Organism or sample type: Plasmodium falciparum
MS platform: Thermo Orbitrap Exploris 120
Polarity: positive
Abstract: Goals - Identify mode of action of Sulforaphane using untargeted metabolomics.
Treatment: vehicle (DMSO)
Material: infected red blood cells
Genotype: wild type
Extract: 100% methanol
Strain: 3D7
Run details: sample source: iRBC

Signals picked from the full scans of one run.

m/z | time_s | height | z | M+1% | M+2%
644.590 | 189 | 5.7e5 | - | - | -
522.356 | 189 | 2.1e6 | 1 | 36 | -
729.590 | 189 | 1.8e6 | - | - | -
690.563 | 189 | 1.3e6 | - | - | -
705.110 | 189 | 1.1e6 | - | - | -
641.206 | 189 | 8.3e5 | - | - | -
755.542 | 189 | 8.0e5 | - | - | -
78.287 | 189 | 6.9e5 | - | - | -
645.108 | 189 | 6.2e5 | - | - | -
454.293 | 189 | 4.5e5 | - | - | -
636.704 | 190 | 1.1e6 | - | - | -
733.622 | 190 | 1.0e6 | - | - | -
739.465 | 190 | 9.6e5 | - | - | -
666.086 | 190 | 8.3e5 | - | - | -
734.613 | 190 | 7.9e5 | - | - | -
695.215 | 190 | 7.8e5 | - | - | -
760.656 | 190 | 7.4e5 | - | - | -
668.423 | 190 | 7.3e5 | - | - | -
719.577 | 190 | 5.8e5 | - | - | -
190.148 | 190 | 4.4e5 | - | - | -
508.376 | 191 | 1.0e6 | - | - | -
632.401 | 191 | 9.8e5 | - | - | -
649.611 | 191 | 9.5e5 | 2 | 53 | -
690.545 | 191 | 8.9e5 | - | - | -
510.392 | 191 | 7.8e5 | - | - | -
760.487 | 191 | 7.5e5 | - | - | -
427.361 | 191 | 6.5e5 | - | - | -
441.271 | 191 | 5.6e5 | - | - | -
81.842 | 191 | 4.8e5 | - | - | -
734.534 | 191 | 4.7e5 | - | - | -
840.576 | 191 | 4.2e5 | - | - | -
84.845 | 191 | 4.0e5 | - | - | -
87.177 | 192 | 2.1e6 | - | - | -
428.373 | 192 | 1.9e6 | - | - | -
676.328 | 192 | 8.1e5 | - | - | -
663.220 | 192 | 7.3e5 | - | - | -
658.817 | 192 | 7.3e5 | - | - | -
494.361 | 192 | 7.0e5 | - | - | -
84.845 | 192 | 5.3e5 | - | - | -
537.166 | 192 | 4.6e5 | - | - | -
636.736 | 193 | 7.9e5 | - | - | -
133.086 | 193 | 7.8e5 | - | - | -
684.249 | 193 | 3.7e5 | - | - | -
151.096 | 194 | 1.6e6 | - | - | -
184.073 | 194 | 1.3e6 | - | - | -
631.999 | 194 | 9.3e5 | - | - | -
667.421 | 194 | 8.9e5 | - | - | -
628.399 | 194 | 5.9e5 | - | - | -
89.060 | 194 | 5.4e5 | - | - | -
145.122 | 194 | 5.0e5 | - | - | -
295.212 | 194 | 4.9e5 | - | - | -
732.610 | 195 | 2.2e6 | - | - | -
675.870 | 195 | 1.1e6 | - | - | -
694.038 | 195 | 1.0e6 | - | - | -
676.094 | 195 | 1.0e6 | - | - | -
429.377 | 195 | 5.8e5 | - | - | -
693.527 | 195 | 5.1e5 | - | - | -
733.592 | 195 | 3.2e5 | - | - | -
632.491 | 196 | 1.1e6 | - | - | -
810.530 | 196 | 4.2e5 | - | - | -
641.517 | 196 | 4.2e5 | - | - | -
276.196 | 196 | 4.0e5 | - | - | -
636.603 | 197 | 1.1e6 | - | - | -
761.530 | 197 | 7.7e5 | - | - | -
329.150 | 197 | 6.6e5 | - | - | -
304.285 | 197 | 5.7e5 | - | - | -
482.361 | 198 | 1.3e6 | - | - | -
640.315 | 198 | 9.5e5 | - | - | -
468.345 | 198 | 6.9e5 | - | - | -
729.681 | 198 | 6.5e5 | - | - | -
400.244 | 198 | 6.1e5 | - | - | -
452.313 | 198 | 5.3e5 | - | - | -
839.701 | 198 | 4.1e5 | - | - | -
706.595 | 199 | 1.1e6 | - | - | -
254.102 | 199 | 1.0e6 | - | - | -
675.983 | 199 | 7.2e5 | - | - | -
481.348 | 199 | 7.1e5 | - | - | -
636.804 | 199 | 6.2e5 | - | - | -
432.280 | 199 | 5.8e5 | - | - | -
801.684 | 199 | 5.2e5 | - | - | -
758.615 | 199 | 4.4e5 | - | - | -
466.329 | 199 | 2.3e6 | 1 | 35 | -
761.634 | 199 | 1.5e6 | - | - | -
75.613 | 199 | 1.2e6 | - | - | -
652.230 | 199 | 7.0e5 | - | - | -
651.523 | 199 | 6.5e5 | - | - | -
729.564 | 199 | 6.3e5 | - | - | -
744.467 | 199 | 6.0e5 | - | - | -
732.589 | 199 | 4.9e5 | - | - | -
680.429 | 200 | 1.6e6 | - | - | -
333.145 | 200 | 1.2e6 | - | - | -
300.108 | 200 | 9.2e5 | - | - | -
216.196 | 200 | 6.6e5 | - | - | -
695.104 | 200 | 5.5e5 | - | - | -
453.845 | 201 | 2.2e6 | - | - | -
240.087 | 201 | 1.1e6 | - | - | -
245.186 | 201 | 8.4e5 | - | - | -
301.118 | 201 | 7.5e5 | - | - | -
757.622 | 201 | 6.6e5 | - | - | -
632.218 | 201 | 3.9e5 | - | - | -
338.342 | 201 | 3.7e5 | - | - | -
212.165 | 202 | 2.1e6 | - | - | -
75.613 | 202 | 1.8e6 | - | - | -
227.677 | 202 | 1.6e6 | - | - | -
526.372 | 202 | 1.1e6 | - | - | -
592.345 | 202 | 1.0e6 | - | - | -
684.832 | 202 | 9.9e5 | - | - | -
230.175 | 202 | 9.8e5 | - | - | -
701.494 | 202 | 4.8e5 | - | - | -
172.133 | 202 | 4.7e5 | - | - | -
410.240 | 203 | 2.1e6 | - | - | -
193.143 | 203 | 2.0e6 | - | - | -
456.246 | 203 | 2.0e6 | - | - | -
231.170 | 203 | 1.2e6 | - | - | -
658.515 | 203 | 1.2e6 | - | - | -
223.154 | 203 | 1.2e6 | - | - | -
475.326 | 203 | 1.1e6 | - | - | -
256.118 | 203 | 1.1e6 | - | - | -
198.149 | 203 | 9.1e5 | - | - | -
544.229 | 203 | 7.4e5 | - | - | -
658.215 | 203 | 6.1e5 | - | - | -
769.592 | 203 | 5.2e5 | - | - | -
500.272 | 204 | 2.4e6 | - | - | -
371.265 | 204 | 2.3e6 | - | - | -
256.176 | 204 | 2.1e6 | - | - | -
256.640 | 204 | 1.7e6 | - | - | -
375.155 | 204 | 1.6e6 | - | - | -
244.118 | 204 | 1.5e6 | - | - | -
393.166 | 204 | 1.4e6 | - | - | -
433.266 | 204 | 1.1e6 | - | - | -
627.335 | 204 | 9.9e5 | - | - | -
258.097 | 204 | 9.8e5 | - | - | -
496.380 | 204 | 5.6e5 | - | - | -
792.574 | 205 | 7.1e5 | - | - | -
259.165 | 206 | 7.8e5 | - | - | -
418.292 | 206 | 7.6e5 | - | - | -
389.812 | 206 | 6.3e5 | - | - | -
442.266 | 206 | 5.3e5 | - | - | -
854.575 | 206 | 5.1e5 | - | - | -
422.184 | 206 | 3.9e5 | - | - | -
348.773 | 207 | 1.7e6 | 2 | 22 | -
754.570 | 207 | 6.0e5 | - | - | -
209.165 | 207 | 5.9e5 | - | - | -
786.527 | 207 | 4.6e5 | - | - | -
790.537 | 207 | 4.5e5 | - | - | -
84.062 | 207 | 4.4e5 | - | - | -
539.523 | 207 | 4.3e5 | - | - | -
663.453 | 207 | 4.2e5 | - | - | -
539.417 | 207 | 4.0e5 | - | - | -
842.719 | 207 | 2.9e5 | - | - | -
190.107 | 207 | 2.7e5 | - | - | -
195.123 | 208 | 1.4e6 | - | - | -
758.525 | 208 | 7.1e5 | - | - | -
771.609 | 208 | 6.3e5 | - | - | -
79.614 | 208 | 4.5e5 | - | - | -
308.280 | 208 | 4.4e5 | - | - | -
707.598 | 208 | 3.9e5 | - | - | -
678.508 | 208 | 3.4e5 | - | - | -
247.167 | 208 | 2.6e5 | - | - | -
212.092 | 209 | 1.2e6 | - | - | -
203.139 | 209 | 8.9e5 | - | - | -
198.076 | 209 | 8.5e5 | - | - | -
777.563 | 209 | 7.8e5 | - | - | -
823.605 | 209 | 4.9e5 | - | - | -
704.559 | 209 | 4.0e5 | - | - | -
199.181 | 209 | 3.1e5 | - | - | -
904.590 | 210 | 2.8e5 | - | - | -
766.559 | 210 | 6.7e5 | 1 | 53 | -
178.144 | 210 | 5.0e5 | - | - | -
186.124 | 211 | 6.3e5 | - | - | -
792.574 | 211 | 5.3e5 | 1 | 78 | -
810.529 | 211 | 4.5e5 | - | - | -
85.172 | 211 | 2.9e5 | - | - | -
106.086 | 211 | 2.5e5 | - | - | -
770.605 | 212 | 8.1e5 | - | - | -
693.526 | 212 | 5.7e5 | - | - | -
774.545 | 212 | 3.9e5 | - | - | -
338.342 | 212 | 3.8e5 | - | - | -
634.541 | 213 | 2.0e6 | - | - | -
724.528 | 213 | 1.8e6 | - | - | -
81.396 | 213 | 9.1e5 | - | - | -
90.067 | 213 | 7.8e5 | - | - | -
230.102 | 213 | 3.8e5 | - | - | -
841.577 | 213 | 2.8e5 | - | - | -
414.235 | 214 | 1.1e6 | - | - | -
632.525 | 214 | 7.1e5 | - | - | -
297.156 | 214 | 5.1e5 | - | - | -
537.166 | 214 | 4.7e5 | - | - | -
726.544 | 214 | 4.4e5 | - | - | -
104.071 | 215 | 1.1e6 | - | - | -
760.501 | 215 | 6.1e5 | - | - | -
578.522 | 215 | 5.1e5 | - | - | -
83.064 | 215 | 4.5e5 | - | - | -
824.616 | 215 | 3.7e5 | - | - | -
245.150 | 215 | 3.6e5 | - | - | -
288.093 | 215 | 2.4e5 | - | - | -
370.355 | 216 | 1.9e6 | 1 | 19 | -
82.953 | 216 | 1.2e6 | - | - | -
814.558 | 216 | 7.7e5 | - | - | -
734.613 | 216 | 7.5e5 | - | - | -
